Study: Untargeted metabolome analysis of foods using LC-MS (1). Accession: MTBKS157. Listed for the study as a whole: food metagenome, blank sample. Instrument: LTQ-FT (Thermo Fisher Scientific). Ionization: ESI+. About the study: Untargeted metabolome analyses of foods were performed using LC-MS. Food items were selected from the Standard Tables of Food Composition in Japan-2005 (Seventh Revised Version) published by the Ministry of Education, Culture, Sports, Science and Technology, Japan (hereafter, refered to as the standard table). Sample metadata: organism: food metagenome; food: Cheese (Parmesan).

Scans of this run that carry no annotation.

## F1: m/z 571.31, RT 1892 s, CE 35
213.10,"5"
230.10,"100"
231.18,"12"
329.31,"9"
330.24,"2"
553.22,"16"
554.32,"8"

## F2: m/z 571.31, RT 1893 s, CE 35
213.09,"4"
230.05,"100"
329.22,"8"
439.30,"5"
553.20,"21"

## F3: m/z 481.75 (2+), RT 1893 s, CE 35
227.20,"2"
244.21,"40"
245.20,"2"
394.92,"2"
399.91,"4"
408.98,"4"
464.55,"3"
472.79,"2"
473.46,"3"
701.43,"6"
702.44,"8"
719.47,"100"
720.53,"34"
816.52,"2"

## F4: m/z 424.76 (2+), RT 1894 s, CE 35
277.06,"5"
278.07,"8"
279.16,"27"
280.16,"2"
320.44,"2"
325.80,"5"
334.43,"12"
392.36,"2"
407.34,"3"
415.82,"25"
416.50,"100"
417.50,"7"
442.32,"3"
552.51,"9"
553.37,"9"
554.33,"2"
570.47,"25"
571.51,"8"
720.42,"12"
721.44,"5"

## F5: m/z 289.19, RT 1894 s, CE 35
111.88,"2"
113.02,"4"
114.02,"3"
114.96,"10"
116.04,"16"
157.08,"3"
158.15,"10"
159.16,"3"
175.05,"100"
176.16,"17"
211.18,"4"
229.13,"33"
230.15,"38"
231.10,"8"
254.07,"3"
255.14,"19"
256.14,"8"
271.20,"29"
272.25,"22"
273.22,"5"

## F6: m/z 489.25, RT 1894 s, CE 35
148.04,"16"
215.20,"5"
225.04,"5"
229.16,"9"
230.27,"3"
231.09,"3"
242.21,"3"
243.01,"27"
247.15,"100"
259.12,"11"
296.03,"16"
314.04,"2"
324.08,"56"
342.09,"84"
360.33,"7"
389.34,"3"
444.49,"2"
453.24,"10"
470.59,"10"
471.26,"31"
472.41,"4"

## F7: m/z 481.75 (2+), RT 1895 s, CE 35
227.12,"3"
244.21,"37"
245.22,"2"
395.00,"3"
399.96,"5"
408.78,"3"
464.08,"2"
473.11,"7"
606.39,"3"
701.49,"5"
702.51,"9"
719.45,"100"
720.48,"31"
816.55,"3"

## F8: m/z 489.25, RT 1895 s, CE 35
147.99,"13"
215.15,"4"
225.12,"5"
229.16,"9"
243.05,"31"
247.15,"100"
259.14,"6"
296.16,"13"
297.23,"3"
324.11,"54"
342.10,"69"
360.01,"2"
371.42,"2"
453.28,"7"
470.57,"8"
471.27,"25"

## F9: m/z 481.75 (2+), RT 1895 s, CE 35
147.06,"2"
244.13,"40"
245.23,"6"
400.03,"3"
409.04,"6"
464.12,"2"
473.02,"5"
473.81,"3"
701.48,"5"
702.47,"9"
719.46,"100"
720.48,"42"
721.54,"6"
816.51,"2"

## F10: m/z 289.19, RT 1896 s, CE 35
112.94,"3"
114.02,"4"
115.00,"9"
115.97,"12"
156.96,"4"
158.06,"11"
159.09,"2"
175.09,"100"
176.14,"17"
211.15,"4"
212.27,"2"
229.16,"36"
230.16,"34"
231.10,"8"
254.36,"5"
255.17,"14"
256.19,"7"
271.23,"30"
272.17,"19"
273.16,"5"

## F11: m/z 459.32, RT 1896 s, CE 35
146.97,"7"
197.04,"12"
217.12,"36"
229.24,"15"
236.19,"7"
260.25,"67"
261.22,"7"
313.05,"8"
330.22,"7"
343.19,"9"
348.25,"6"
355.28,"9"
371.15,"21"
371.98,"13"
389.34,"8"
402.38,"20"
410.08,"10"
423.67,"10"
441.17,"100"
441.79,"13"
449.93,"50"
450.93,"46"

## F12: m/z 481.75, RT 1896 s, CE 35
147.08,"3"
227.17,"5"
244.10,"100"
245.19,"7"
357.32,"5"
385.87,"3"
394.81,"5"
399.89,"14"
405.21,"3"
408.83,"10"
409.52,"3"
459.21,"2"
464.09,"5"
473.16,"15"

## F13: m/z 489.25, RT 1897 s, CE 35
148.02,"12"
215.12,"4"
225.14,"2"
229.12,"4"
243.03,"27"
247.17,"100"
259.11,"6"
296.06,"14"
297.10,"4"
324.05,"48"
342.05,"61"
360.16,"2"
453.20,"6"
471.04,"25"

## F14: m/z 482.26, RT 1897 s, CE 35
147.08,"3"
244.11,"100"
245.13,"8"
352.64,"2"
357.25,"5"
395.08,"3"
399.99,"12"
405.27,"3"
408.98,"12"
459.10,"2"
463.95,"3"
464.94,"6"
472.89,"8"
473.56,"16"

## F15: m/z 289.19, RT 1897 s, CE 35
112.92,"3"
113.94,"3"
114.98,"6"
116.01,"14"
157.10,"3"
158.09,"11"
159.15,"2"
175.10,"100"
176.09,"20"
211.23,"4"
229.14,"31"
230.14,"39"
231.23,"11"
254.22,"5"
255.16,"20"
256.14,"7"
271.17,"29"
272.17,"23"
273.15,"4"

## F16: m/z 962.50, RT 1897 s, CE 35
519.42,"3"
606.53,"2"
691.43,"4"
695.46,"9"
701.51,"21"
702.45,"26"
719.41,"100"
816.49,"3"
944.50,"11"
945.70,"11"

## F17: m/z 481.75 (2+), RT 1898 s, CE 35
227.15,"2"
244.14,"41"
245.18,"6"
399.70,"3"
400.34,"3"
408.99,"5"
473.05,"7"
606.47,"3"
701.46,"4"
702.50,"10"
703.50,"2"
719.47,"100"
720.50,"43"
721.54,"5"

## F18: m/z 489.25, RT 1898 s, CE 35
148.04,"22"
149.00,"5"
215.24,"2"
216.13,"3"
229.13,"6"
243.09,"27"
244.09,"9"
247.08,"100"
248.17,"36"
296.02,"8"
297.15,"13"
324.05,"41"
325.09,"31"
342.08,"61"
343.07,"40"
453.28,"7"
454.23,"2"
471.21,"28"
472.18,"24"
481.78,"4"

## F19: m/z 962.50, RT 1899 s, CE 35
321.09,"2"
519.39,"4"
606.33,"6"
618.65,"5"
674.62,"2"
678.70,"3"
684.45,"9"
691.39,"7"
695.69,"7"
701.48,"6"
702.58,"27"
719.55,"100"
944.58,"6"
945.75,"8"

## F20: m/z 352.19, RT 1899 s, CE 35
249.17,"5"
277.04,"100"

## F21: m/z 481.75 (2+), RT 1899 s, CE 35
147.11,"3"
244.12,"46"
245.23,"6"
399.99,"4"
408.97,"6"
464.55,"2"
473.13,"7"
473.88,"3"
701.54,"5"
702.52,"10"
703.47,"4"
719.49,"100"
720.47,"58"
721.45,"13"
816.60,"2"

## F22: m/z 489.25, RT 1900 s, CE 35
148.02,"19"
215.23,"3"
225.01,"4"
229.13,"4"
242.98,"22"
244.03,"9"
247.08,"100"
248.21,"17"
296.03,"11"
297.06,"6"
324.11,"43"
325.23,"13"
342.12,"61"
343.17,"22"
453.22,"5"
454.20,"4"
471.12,"30"
472.24,"12"

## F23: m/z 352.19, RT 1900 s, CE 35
249.17,"5"
277.07,"100"

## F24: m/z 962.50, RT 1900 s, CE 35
519.44,"2"
674.51,"3"
684.41,"5"
691.48,"7"
695.43,"7"
701.45,"19"
702.53,"26"
719.42,"100"
816.46,"3"
944.43,"12"
945.63,"7"

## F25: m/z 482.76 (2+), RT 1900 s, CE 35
147.02,"2"
227.17,"3"
244.12,"53"
245.21,"11"
357.19,"3"
395.01,"2"
400.16,"6"
405.28,"2"
409.29,"10"
464.30,"3"
473.21,"11"
474.09,"4"
606.37,"2"
696.51,"2"
701.50,"3"
702.49,"12"
703.48,"9"
719.47,"73"
720.48,"100"
721.46,"20"
722.52,"3"
817.44,"3"

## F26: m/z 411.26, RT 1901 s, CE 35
213.08,"100"
396.46,"2"

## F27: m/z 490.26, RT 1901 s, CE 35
148.06,"18"
149.03,"3"
215.20,"4"
224.82,"4"
229.22,"3"
243.07,"21"
244.11,"12"
247.11,"100"
248.18,"35"
296.08,"11"
297.13,"7"
313.77,"2"
324.09,"41"
325.06,"33"
342.13,"73"
343.25,"35"
453.16,"2"
454.10,"3"
471.19,"29"
472.30,"21"

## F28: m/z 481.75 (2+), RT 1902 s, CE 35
146.96,"2"
244.23,"35"
245.23,"16"
357.34,"3"
358.27,"2"
400.40,"5"
409.48,"12"
464.75,"5"
473.58,"16"
607.50,"3"
702.22,"13"
703.52,"9"
719.53,"34"
720.50,"100"
721.41,"25"
817.28,"5"

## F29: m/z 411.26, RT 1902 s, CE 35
213.08,"100"
402.01,"3"

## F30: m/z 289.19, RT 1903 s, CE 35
112.93,"3"
114.11,"3"
115.08,"10"
116.11,"11"
148.03,"4"
157.02,"3"
158.11,"12"
175.04,"100"
211.11,"7"
229.13,"43"
230.24,"37"
243.20,"2"
254.29,"4"
255.27,"18"
271.17,"38"
272.21,"13"

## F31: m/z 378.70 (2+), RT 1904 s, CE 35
226.21,"8"
244.24,"3"
263.15,"65"
264.28,"7"
305.13,"15"
305.81,"3"
312.76,"13"
321.36,"47"
355.93,"15"
357.15,"5"
360.20,"7"
361.15,"10"
370.00,"72"
370.90,"9"
400.35,"5"
476.34,"11"
477.43,"6"
494.36,"100"
495.39,"12"
513.27,"25"
514.26,"6"
609.48,"5"

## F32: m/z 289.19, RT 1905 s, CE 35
112.06,"2"
112.98,"2"
113.96,"5"
114.99,"14"
116.03,"9"
147.92,"3"
156.98,"3"
158.00,"13"
175.09,"100"
211.07,"4"
229.15,"46"
230.22,"28"
254.15,"10"
255.20,"23"
271.18,"45"
272.25,"9"

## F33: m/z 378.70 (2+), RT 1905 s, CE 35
226.18,"15"
251.27,"6"
263.10,"63"
264.22,"7"
305.32,"16"
312.90,"12"
321.38,"54"
326.57,"5"
356.05,"19"
357.30,"4"
360.23,"5"
361.19,"20"
370.02,"93"
370.93,"8"
400.27,"5"
466.55,"5"
476.44,"12"
494.37,"100"
495.35,"20"
513.37,"24"
514.48,"4"
609.53,"6"

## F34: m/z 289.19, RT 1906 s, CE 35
113.03,"4"
114.00,"3"
114.99,"8"
116.04,"15"
148.00,"5"
157.15,"4"
158.01,"16"
175.11,"100"
209.14,"3"
211.07,"6"
229.14,"52"
230.16,"47"
243.21,"3"
254.23,"10"
255.21,"28"
271.13,"57"
272.09,"13"

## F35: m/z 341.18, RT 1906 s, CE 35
109.90,"14"
156.04,"100"
279.10,"6"
305.11,"7"
323.24,"43"

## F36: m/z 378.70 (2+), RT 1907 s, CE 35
226.12,"13"
244.12,"6"
263.16,"64"
264.23,"4"
305.26,"14"
313.35,"6"
321.19,"46"
321.90,"9"
339.27,"5"
356.00,"8"
360.42,"6"
361.39,"6"
369.99,"91"
370.82,"13"
400.26,"5"
476.30,"11"
477.46,"6"
494.40,"100"
495.41,"22"
513.33,"20"
514.55,"5"
609.39,"6"

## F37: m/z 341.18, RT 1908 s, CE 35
110.00,"13"
156.07,"100"
279.23,"6"
305.12,"9"
323.14,"47"
332.24,"3"

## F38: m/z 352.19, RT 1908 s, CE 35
249.18,"4"
250.24,"4"
277.03,"85"
278.05,"100"

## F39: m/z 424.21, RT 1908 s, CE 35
249.13,"20"
277.07,"100"
406.35,"3"

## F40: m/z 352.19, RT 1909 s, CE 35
249.11,"3"
250.18,"5"
277.09,"100"
278.08,"91"

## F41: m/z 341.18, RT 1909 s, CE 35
110.00,"14"
156.07,"100"
279.18,"6"
305.22,"4"
323.25,"47"

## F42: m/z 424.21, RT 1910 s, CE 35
249.16,"23"
277.10,"100"
406.42,"3"
416.19,"6"

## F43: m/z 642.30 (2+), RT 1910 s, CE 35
194.55,"7"
197.02,"12"
274.12,"8"
292.00,"72"
354.05,"5"
361.19,"3"
380.32,"8"
425.40,"3"
426.38,"8"
495.29,"5"
511.09,"11"
524.37,"8"
525.42,"4"
537.00,"22"
624.28,"5"
627.66,"4"
830.32,"74"
992.44,"100"

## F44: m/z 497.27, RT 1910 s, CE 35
183.07,"7"
211.05,"15"
212.07,"6"
230.15,"9"
244.21,"3"
266.16,"4"
271.32,"3"
286.23,"100"
309.09,"4"
347.23,"8"
365.37,"6"
382.29,"3"
394.28,"6"
405.25,"25"
422.18,"58"
436.75,"3"
439.37,"2"
440.16,"2"
462.46,"3"
479.12,"11"
480.30,"29"
488.35,"3"

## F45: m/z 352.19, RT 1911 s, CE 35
249.10,"3"
250.13,"4"
277.07,"43"
278.04,"100"

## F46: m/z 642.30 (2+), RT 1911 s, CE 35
203.97,"4"
274.09,"22"
291.99,"32"
351.28,"4"
361.40,"11"
366.24,"4"
379.25,"17"
380.54,"6"
382.26,"7"
400.24,"12"
415.91,"4"
453.20,"3"
495.37,"5"
513.02,"4"
561.24,"41"
625.00,"3"
627.35,"27"
656.85,"8"
708.82,"3"
758.17,"4"
830.48,"80"
992.44,"100"

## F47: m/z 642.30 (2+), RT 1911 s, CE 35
274.07,"19"
292.10,"21"
561.33,"32"
578.65,"3"
599.01,"3"
624.51,"2"
627.44,"15"
830.48,"56"
831.37,"6"
992.39,"100"
993.52,"24"

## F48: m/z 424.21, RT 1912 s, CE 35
148.07,"2"
249.19,"26"
277.02,"100"
406.30,"5"

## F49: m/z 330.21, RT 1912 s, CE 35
114.03,"3"
130.05,"3"
155.86,"3"
157.06,"3"
158.04,"26"
170.79,"2"
175.11,"100"
199.09,"6"
229.21,"5"
251.22,"2"
266.19,"9"
268.27,"3"
284.22,"4"
286.27,"4"
288.26,"3"
291.65,"3"
294.28,"9"
296.30,"5"
312.20,"71"
313.20,"3"
320.66,"5"
323.81,"4"

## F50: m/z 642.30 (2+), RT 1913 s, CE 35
274.01,"12"
291.49,"3"
292.09,"20"
361.27,"6"
362.34,"4"
379.41,"4"
382.22,"4"
415.74,"3"
495.29,"6"
514.19,"3"
524.47,"3"
561.30,"28"
563.82,"2"
565.35,"2"
586.90,"2"
623.96,"3"
624.79,"4"
627.50,"19"
657.10,"2"
830.47,"61"
974.28,"3"
992.42,"100"

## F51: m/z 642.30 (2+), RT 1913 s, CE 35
274.02,"20"
291.41,"2"
292.13,"21"
415.79,"3"
495.08,"3"
561.24,"31"
562.12,"9"
595.10,"2"
627.43,"10"
628.35,"3"
657.28,"6"
771.86,"2"
830.35,"50"
831.48,"9"
992.46,"100"
993.59,"23"

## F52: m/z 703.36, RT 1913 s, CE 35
249.05,"9"
277.16,"41"
351.61,"7"
352.26,"100"
354.48,"6"
374.20,"3"
483.00,"2"
501.61,"3"
537.32,"3"
573.30,"3"
628.39,"2"
681.06,"6"
684.67,"7"
685.42,"2"
686.32,"2"

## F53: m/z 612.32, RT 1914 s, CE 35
231.31,"8"
249.17,"4"
261.31,"100"
277.27,"6"
299.08,"5"
318.22,"6"
326.19,"19"
349.56,"20"
352.22,"47"
357.43,"4"
371.44,"9"
408.12,"9"
538.54,"4"
550.65,"5"
581.36,"5"
593.63,"10"
595.51,"7"

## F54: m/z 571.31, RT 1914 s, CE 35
213.20,"5"
230.15,"100"
329.34,"13"
439.54,"3"
553.22,"22"
554.44,"4"
561.39,"2"

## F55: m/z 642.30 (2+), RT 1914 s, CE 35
274.10,"19"
292.02,"19"
415.65,"2"
495.20,"2"
561.30,"29"
562.53,"2"
627.26,"13"
657.23,"2"
830.43,"47"
831.52,"4"
992.42,"100"
993.51,"11"

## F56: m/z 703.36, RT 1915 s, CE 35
230.88,"4"
249.23,"8"
277.11,"30"
352.09,"100"
352.82,"2"
367.21,"4"
369.42,"3"
374.31,"3"
410.50,"3"
489.32,"3"
508.42,"5"
572.92,"4"
590.51,"3"
605.33,"2"
639.13,"3"
674.17,"3"

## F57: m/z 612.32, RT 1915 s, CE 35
243.94,"16"
245.01,"8"
249.22,"12"
261.34,"100"
277.22,"12"
313.81,"11"
352.22,"23"
389.06,"23"
392.44,"9"
481.44,"18"
493.72,"19"
502.30,"28"
524.49,"19"
528.40,"7"
538.41,"26"
546.36,"35"
584.40,"27"
589.86,"75"
591.12,"15"
595.24,"43"
596.11,"33"
603.26,"10"

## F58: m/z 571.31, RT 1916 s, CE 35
212.04,"3"
213.04,"4"
230.09,"100"
310.98,"2"
329.42,"3"
405.90,"2"
471.07,"3"
498.63,"3"
553.26,"14"
562.33,"2"

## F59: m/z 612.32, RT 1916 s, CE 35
203.51,"13"
261.27,"100"
278.12,"11"
295.22,"41"
352.27,"77"
389.35,"14"
406.14,"8"
425.12,"12"
465.24,"17"
490.57,"30"
494.32,"20"
503.41,"8"
519.28,"12"
522.54,"20"
529.51,"48"
550.20,"7"
566.18,"22"
577.50,"30"
590.15,"24"
594.29,"35"
595.54,"10"
602.85,"34"

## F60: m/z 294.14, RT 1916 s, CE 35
262.46,"2"
276.18,"100"
277.16,"97"

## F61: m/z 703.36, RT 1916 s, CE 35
200.89,"4"
229.26,"3"
234.24,"2"
249.20,"12"
277.32,"24"
352.03,"100"
353.10,"7"
523.59,"2"
573.12,"6"
613.41,"4"

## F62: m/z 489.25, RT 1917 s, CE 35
148.03,"21"
215.18,"5"
224.96,"4"
229.15,"5"
243.00,"25"
244.21,"2"
245.64,"2"
247.15,"100"
260.65,"6"
261.27,"33"
296.09,"20"
297.22,"3"
324.05,"46"
342.22,"99"
452.99,"11"
453.60,"3"
471.11,"32"

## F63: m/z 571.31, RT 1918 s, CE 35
213.17,"4"
230.11,"100"
329.21,"6"
342.26,"3"
553.32,"8"
554.26,"2"
